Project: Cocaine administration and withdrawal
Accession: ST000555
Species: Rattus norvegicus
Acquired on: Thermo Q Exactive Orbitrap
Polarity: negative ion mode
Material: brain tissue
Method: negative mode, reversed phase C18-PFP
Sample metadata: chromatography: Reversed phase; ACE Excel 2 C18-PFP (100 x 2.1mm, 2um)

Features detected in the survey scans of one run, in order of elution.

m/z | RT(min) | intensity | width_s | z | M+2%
206.1 | 1.50 | 2.1e4 | 2 | 1 | -
301.1 | 1.50 | 1.1e4 | 2 | - | -
688.3 | 1.50 | 6.7e3 | 2 | - | -
636.1 | 1.50 | 6.2e3 | 3 | 1 | -
622.0 | 1.50 | 1.7e4 | 2 | - | -
259.2 | 1.50 | 1.4e4 | 2 | 1 | -
302.1 | 1.50 | 1.1e4 | 2 | - | -
229.2 | 1.50 | 8.7e3 | 2 | - | -
700.2 | 1.50 | 7.5e3 | 2 | 1 | -
475.2 | 1.50 | 7.5e3 | 3 | - | -
257.2 | 1.51 | 2.7e4 | 2 | 1 | -
274.1 | 1.51 | 2.6e4 | 1 | - | -
476.2 | 1.51 | 1.8e4 | 4 | 1 | -
311.2 | 1.51 | 5.5e3 | 2 | - | -
389.2 | 1.51 | 5.4e3 | 6 | - | -
503.2 | 1.52 | 1.3e4 | 3 | - | -
627.1 | 1.52 | 9.9e3 | 1 | 1 | -
629.1 | 1.52 | 8.5e3 | 2 | - | -
228.1 | 1.52 | 6.6e3 | 2 | - | -
813.2 | 1.52 | 6.2e3 | 2 | - | -
451.1 | 1.52 | 5.6e3 | 3 | - | -
736.0 | 1.53 | 3.1e4 | 2 | 1 | -
567.2 | 1.53 | 2.1e4 | 2 | 1 | -
681.1 | 1.53 | 1.6e4 | 2 | 1 | 12
279.1 | 1.53 | 1.1e4 | 2 | - | -
835.1 | 1.53 | 2.9e4 | 2 | 1 | 10
330.1 | 1.53 | 2.3e4 | 2 | 1 | -
444.2 | 1.53 | 1.4e4 | 2 | - | -
712.1 | 1.53 | 1.1e4 | 2 | - | -
301.1 | 1.53 | 8.2e3 | 2 | - | -
745.0 | 1.53 | 6.7e3 | 4 | - | -
606.1 | 1.53 | 6.5e3 | 2 | - | -
632.4 | 1.53 | 6.2e3 | 3 | - | -
614.2 | 1.53 | 5.9e3 | 2 | - | -
810.6 | 1.54 | 1.8e4 | 2 | - | -
865.6 | 1.54 | 1.1e4 | 3 | - | -
551.0 | 1.54 | 1.0e4 | 2 | - | -
411.2 | 1.54 | 7.7e3 | 3 | - | -
251.2 | 1.54 | 7.3e3 | 2 | - | -
288.1 | 1.54 | 7.1e3 | 2 | - | -
359.1 | 1.54 | 5.9e3 | 2 | - | -
743.7 | 1.55 | 1.1e4 | 2 | - | -
719.3 | 1.55 | 5.8e3 | 2 | - | -
591.2 | 1.56 | 3.1e4 | 2 | 1 | 11
859.0 | 1.56 | 2.9e4 | 2 | 1 | 14
229.1 | 1.56 | 1.8e4 | 2 | - | -
420.2 | 1.56 | 1.8e4 | 2 | 1 | -
264.2 | 1.56 | 5.9e3 | 2 | - | -
372.2 | 1.56 | 2.0e4 | 3 | 1 | 8
664.0 | 1.56 | 1.5e4 | 2 | 1 | -
393.2 | 1.56 | 1.2e4 | 3 | 1 | -
713.0 | 1.56 | 9.9e3 | 2 | - | -
634.2 | 1.56 | 5.7e3 | 2 | - | -
369.1 | 1.57 | 2.2e4 | 2 | 1 | -
753.1 | 1.57 | 1.4e4 | 3 | 1 | -
243.2 | 1.57 | 7.6e3 | 2 | - | -
378.2 | 1.57 | 6.5e3 | 2 | - | -
478.0 | 1.57 | 6.4e3 | 1 | - | -
971.5 | 1.57 | 6.1e3 | 3 | - | -
409.2 | 1.57 | 5.8e3 | 2 | - | -
402.2 | 1.57 | 5.4e3 | 2 | - | -
259.2 | 1.58 | 2.5e4 | 2 | 1 | -
170.1 | 1.58 | 1.3e4 | 2 | - | -
663.1 | 1.58 | 1.2e4 | 3 | - | -
934.9 | 1.58 | 9.5e3 | 2 | - | -
946.9 | 1.58 | 8.0e3 | 3 | 1 | -
825.0 | 1.59 | 1.1e4 | 4 | - | -
870.2 | 1.59 | 7.8e3 | 2 | - | -
288.2 | 1.59 | 6.7e3 | 2 | - | -
694.9 | 1.59 | 2.8e4 | 2 | - | -
977.7 | 1.59 | 2.4e4 | 2 | 1 | -
768.9 | 1.59 | 1.9e4 | 3 | 1 | 18
316.1 | 1.59 | 1.7e4 | 2 | - | -
895.9 | 1.59 | 1.5e4 | 3 | 1 | 20
330.2 | 1.59 | 1.4e4 | 2 | - | -
881.9 | 1.59 | 8.9e3 | 1 | 1 | -
587.2 | 1.59 | 6.9e3 | 2 | - | -
134.1 | 1.60 | 7.1e3 | 2 | - | -
383.2 | 1.61 | 1.6e4 | 2 | 1 | -
435.1 | 1.61 | 1.1e4 | 4 | - | -
217.1 | 1.61 | 8.5e3 | 2 | - | -
256.2 | 1.61 | 7.8e3 | 3 | - | -
341.2 | 1.61 | 6.5e3 | 4 | 1 | -
434.2 | 1.61 | 5.5e3 | 9 | - | -
393.2 | 1.62 | 1.5e4 | 2 | - | -
419.2 | 1.62 | 1.2e4 | 3 | - | -
245.1 | 1.62 | 8.7e3 | 3 | - | -
162.1 | 1.62 | 7.6e3 | 2 | - | -
590.1 | 1.63 | 1.4e4 | 2 | - | -
436.2 | 1.63 | 1.0e4 | 2 | - | -
445.2 | 1.63 | 8.5e3 | 2 | 1 | 25
454.2 | 1.63 | 5.9e3 | 2 | - | -
542.3 | 1.63 | 1.6e4 | 2 | 1 | -
677.3 | 1.63 | 1.4e4 | 2 | 1 | -
291.1 | 1.63 | 1.3e4 | 2 | 1 | -
636.0 | 1.63 | 1.0e4 | 2 | 1 | -
689.1 | 1.63 | 7.4e3 | 2 | 1 | -
386.1 | 1.63 | 6.0e3 | 2 | 1 | -
589.3 | 1.63 | 5.6e3 | 2 | - | -
274.1 | 1.64 | 3.2e4 | 2 | 1 | -
164.0 | 1.64 | 2.3e4 | 2 | - | -
619.0 | 1.64 | 2.0e4 | 2 | 1 | 21
316.1 | 1.64 | 1.8e4 | 2 | - | -
244.2 | 1.64 | 9.7e3 | 6 | - | -
442.1 | 1.64 | 9.2e3 | 2 | - | -
317.1 | 1.64 | 6.8e3 | 2 | - | -
452.2 | 1.64 | 6.4e3 | 16 | - | -
971.5 | 1.64 | 6.0e3 | 2 | 1 | -
210.1 | 1.65 | 3.3e4 | 2 | 1 | -
488.1 | 1.65 | 2.1e4 | 4 | - | -
192.1 | 1.65 | 1.5e4 | 2 | 1 | -
650.2 | 1.65 | 9.9e3 | 2 | - | -
300.2 | 1.65 | 6.7e3 | 3 | - | -
464.2 | 1.65 | 6.5e3 | 5 | - | -
137.0 | 1.66 | 1.1e4 | 4 | - | -
269.1 | 1.66 | 9.9e3 | 3 | - | -
242.0 | 1.66 | 5.8e3 | 2 | - | -
266.0 | 1.67 | 1.7e4 | 2 | - | -
520.1 | 1.67 | 9.7e3 | 2 | 1 | -
500.2 | 1.67 | 8.1e3 | 2 | - | -
400.2 | 1.67 | 3.3e4 | 2 | - | -
259.1 | 1.67 | 2.2e4 | 2 | - | -
160.1 | 1.67 | 2.1e4 | 2 | - | -
227.1 | 1.67 | 1.4e4 | 2 | - | -
475.2 | 1.67 | 1.2e4 | 2 | 1 | -
346.1 | 1.67 | 1.0e4 | 4 | - | -
175.1 | 1.67 | 9.6e3 | 4 | - | -
350.3 | 1.67 | 6.8e3 | 2 | - | -
395.1 | 1.68 | 2.6e4 | 2 | 1 | -
635.2 | 1.68 | 1.3e4 | 2 | - | -
489.2 | 1.68 | 6.3e3 | 4 | - | -
174.1 | 1.68 | 5.5e3 | 4 | - | -
314.1 | 1.69 | 3.0e4 | 2 | 1 | -
229.2 | 1.69 | 1.1e4 | 3 | - | -
738.9 | 1.69 | 1.1e4 | 3 | 1 | -
263.1 | 1.69 | 8.4e3 | 2 | - | -
454.2 | 1.69 | 6.5e3 | 3 | - | -
761.3 | 1.69 | 6.0e3 | 1 | 1 | -
467.0 | 1.69 | 5.5e3 | 4 | - | -
643.0 | 1.69 | 5.5e3 | 2 | - | -
331.2 | 1.70 | 2.8e4 | 2 | 1 | -
194.1 | 1.70 | 2.7e4 | 2 | - | -
607.8 | 1.70 | 7.5e3 | 4 | - | -
195.1 | 1.70 | 6.8e3 | 2 | - | -
477.0 | 1.70 | 1.4e4 | 4 | 1 | -
257.2 | 1.70 | 1.2e4 | 2 | - | -
256.2 | 1.70 | 1.1e4 | 4 | - | -
125.1 | 1.70 | 6.9e3 | 2 | - | -
496.1 | 1.70 | 6.8e3 | 4 | - | -
854.1 | 1.71 | 3.2e4 | 2 | 1 | 18
258.2 | 1.71 | 2.2e4 | 2 | - | -
499.2 | 1.71 | 1.8e4 | 2 | 1 | -
281.2 | 1.71 | 1.1e4 | 2 | - | -
447.3 | 1.71 | 6.9e3 | 3 | - | -
400.1 | 1.72 | 3.3e4 | 2 | 1 | -
410.1 | 1.72 | 2.2e4 | 1 | - | -
288.0 | 1.72 | 2.0e4 | 2 | 1 | -
217.1 | 1.72 | 5.5e3 | 3 | - | -
469.3 | 1.73 | 8.8e3 | 2 | 1 | -
383.1 | 1.74 | 3.3e4 | 2 | 1 | 12
630.0 | 1.74 | 1.1e4 | 3 | 1 | -
396.2 | 1.74 | 8.6e3 | 3 | - | -
692.1 | 1.74 | 1.6e4 | 4 | 1 | -
208.1 | 1.74 | 1.5e4 | 4 | 1 | -
365.0 | 1.74 | 1.3e4 | 2 | - | -
557.2 | 1.74 | 1.2e4 | 2 | 1 | -
160.0 | 1.74 | 8.3e3 | 2 | - | -
695.9 | 1.74 | 7.9e3 | 3 | 1 | -
559.2 | 1.74 | 7.2e3 | 3 | - | -
651.0 | 1.74 | 6.8e3 | 4 | - | -
685.0 | 1.74 | 6.5e3 | 3 | - | -
366.2 | 1.74 | 5.4e3 | 2 | - | -
694.0 | 1.75 | 9.8e3 | 2 | - | -
313.1 | 1.76 | 3.1e4 | 2 | - | -
560.1 | 1.76 | 1.7e4 | 2 | 1 | -
352.1 | 1.76 | 9.0e3 | 2 | - | -
257.2 | 1.76 | 8.7e3 | 2 | - | -
782.3 | 1.76 | 8.4e3 | 4 | 1 | -
220.1 | 1.76 | 8.0e3 | 2 | - | -
542.1 | 1.76 | 6.8e3 | 4 | - | -
499.2 | 1.76 | 6.4e3 | 2 | - | -
544.0 | 1.76 | 6.0e3 | 2 | - | -
620.3 | 1.76 | 5.7e3 | 2 | 1 | -
206.1 | 1.77 | 1.5e4 | 2 | - | -
200.2 | 1.77 | 9.0e3 | 2 | - | -
718.9 | 1.77 | 6.8e3 | 3 | - | -
600.1 | 1.77 | 5.9e3 | 3 | - | -
835.1 | 1.77 | 5.6e3 | 4 | - | -
661.7 | 1.78 | 3.5e4 | 2 | 1 | -
738.9 | 1.78 | 1.8e4 | 2 | 1 | 20
684.2 | 1.78 | 1.3e4 | 2 | 1 | -
977.1 | 1.78 | 7.7e3 | 3 | - | -
467.1 | 1.78 | 7.1e3 | 2 | - | -
607.2 | 1.78 | 3.1e4 | 3 | 1 | -
900.0 | 1.78 | 2.6e4 | 2 | 1 | -
609.3 | 1.78 | 2.0e4 | 2 | 1 | -
130.1 | 1.78 | 2.0e4 | 2 | 1 | -
190.1 | 1.78 | 1.6e4 | 2 | 1 | -
390.1 | 1.78 | 1.4e4 | 3 | 1 | 13
593.3 | 1.78 | 9.8e3 | 2 | 1 | -
